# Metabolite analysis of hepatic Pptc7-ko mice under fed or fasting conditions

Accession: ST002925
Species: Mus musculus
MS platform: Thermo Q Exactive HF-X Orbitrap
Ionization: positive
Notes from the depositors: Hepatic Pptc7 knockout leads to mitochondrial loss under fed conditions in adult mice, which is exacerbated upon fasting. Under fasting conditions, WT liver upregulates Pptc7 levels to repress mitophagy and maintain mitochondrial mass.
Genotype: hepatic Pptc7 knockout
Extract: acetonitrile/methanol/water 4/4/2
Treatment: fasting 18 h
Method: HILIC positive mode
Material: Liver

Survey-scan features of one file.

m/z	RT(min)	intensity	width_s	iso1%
124.062	24.64	3.0e5	11	-
136.076	24.64	2.4e5	34	-
98.048	24.67	2.8e6	3	-
123.168	24.67	1.7e6	6	-
124.177	24.67	1.5e6	5	-
82.101	24.67	5.1e5	6	-
96.069	24.67	8.1e5	7	-
83.061	24.72	1.7e6	14	-
92.037	24.72	1.1e6	14	-
123.169	24.77	1.0e6	3	-
98.048	24.78	3.0e6	4	-
125.084	24.78	2.9e6	11	-
123.117	24.81	2.4e5	7	-
122.990	24.86	1.3e6	5	-
124.014	24.87	2.4e5	10	-
99.056	24.88	2.7e6	24	-
79.030	24.88	1.7e6	18	-
83.061	24.88	1.4e6	4	-
122.992	24.89	3.7e5	8	-
123.168	24.98	1.7e6	6	-
82.101	24.98	5.6e5	2	-
